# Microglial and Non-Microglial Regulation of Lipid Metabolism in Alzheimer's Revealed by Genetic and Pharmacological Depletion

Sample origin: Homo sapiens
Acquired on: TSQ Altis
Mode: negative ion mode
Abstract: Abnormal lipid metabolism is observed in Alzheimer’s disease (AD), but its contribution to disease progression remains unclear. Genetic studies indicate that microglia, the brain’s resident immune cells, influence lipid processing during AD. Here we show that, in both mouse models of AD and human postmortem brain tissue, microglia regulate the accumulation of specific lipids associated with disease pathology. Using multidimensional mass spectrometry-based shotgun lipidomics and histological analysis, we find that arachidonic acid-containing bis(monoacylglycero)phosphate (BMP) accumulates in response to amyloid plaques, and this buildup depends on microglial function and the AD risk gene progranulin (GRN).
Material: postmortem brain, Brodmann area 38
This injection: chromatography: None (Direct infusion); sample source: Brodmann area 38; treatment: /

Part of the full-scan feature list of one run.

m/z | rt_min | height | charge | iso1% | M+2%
844.1 | 0.75 | 4.4e4 | - | - | -
896.2 | 0.75 | 4.4e4 | - | - | -
994.0 | 0.75 | 3.6e4 | - | - | -
939.2 | 0.75 | 2.4e4 | - | - | -
711.8 | 0.76 | 9.8e4 | - | - | -
655.2 | 0.76 | 8.5e4 | - | - | -
733.0 | 0.76 | 8.3e4 | - | - | -
669.5 | 0.76 | 6.5e4 | - | - | -
956.7 | 0.76 | 5.2e4 | - | - | -
963.9 | 0.76 | 2.5e4 | - | - | -
900.5 | 0.78 | 7.7e4 | 1 | 61 | -
692.2 | 0.78 | 6.8e4 | - | - | -
904.2 | 0.78 | 5.8e4 | - | - | -
648.4 | 0.78 | 5.0e4 | - | - | -
615.0 | 0.79 | 8.9e4 | - | - | -
857.8 | 0.79 | 8.8e4 | - | - | -
629.5 | 0.79 | 8.5e4 | - | - | -
713.0 | 0.79 | 8.5e4 | - | - | -
891.8 | 0.79 | 7.7e4 | - | - | -
653.9 | 0.79 | 6.3e4 | - | - | -
827.9 | 0.79 | 5.4e4 | - | - | -
960.0 | 0.79 | 4.6e4 | - | - | -
975.1 | 0.79 | 4.1e4 | - | - | -
913.0 | 0.79 | 3.7e4 | - | - | -
971.7 | 0.79 | 3.7e4 | - | - | -
996.3 | 0.79 | 3.3e4 | - | - | -
705.6 | 0.80 | 7.8e4 | - | - | -
619.0 | 0.80 | 7.5e4 | - | - | -
721.7 | 0.80 | 6.8e4 | - | - | -
657.4 | 0.80 | 6.5e4 | - | - | -
894.3 | 0.80 | 5.6e4 | - | - | -
944.0 | 0.80 | 5.0e4 | - | - | -
993.7 | 0.80 | 3.5e4 | - | - | -
627.7 | 0.82 | 5.6e4 | - | - | -
626.9 | 0.82 | 5.5e4 | - | - | -
895.8 | 0.82 | 4.0e4 | - | - | -
948.1 | 0.82 | 4.0e4 | - | - | -
616.4 | 0.83 | 8.4e4 | - | - | -
681.1 | 0.83 | 7.0e4 | - | - | -
961.7 | 0.83 | 4.8e4 | - | - | -
923.0 | 0.83 | 4.2e4 | - | - | -
952.2 | 0.83 | 4.1e4 | - | - | -
737.2 | 0.84 | 1.2e5 | - | - | -
873.2 | 0.84 | 5.2e4 | - | - | -
940.6 | 0.84 | 4.5e4 | - | - | -
964.2 | 0.84 | 3.7e4 | - | - | -
630.6 | 0.86 | 9.4e4 | - | - | -
994.1 | 0.86 | 3.1e4 | - | - | -
649.7 | 0.87 | 7.2e4 | - | - | -
946.6 | 0.87 | 5.1e4 | 1 | 84 | -
896.3 | 0.87 | 4.0e4 | - | - | -
829.1 | 0.88 | 5.5e4 | - | - | -
699.1 | 0.90 | 7.2e4 | - | - | -
732.2 | 0.90 | 7.0e4 | - | - | -
690.2 | 0.90 | 5.7e4 | - | - | -
941.0 | 0.91 | 1.4e5 | - | - | -
928.8 | 0.91 | 4.1e4 | - | - | -
934.9 | 0.92 | 5.1e4 | - | - | -
933.0 | 0.92 | 3.4e4 | - | - | -
985.2 | 0.94 | 3.5e4 | - | - | -
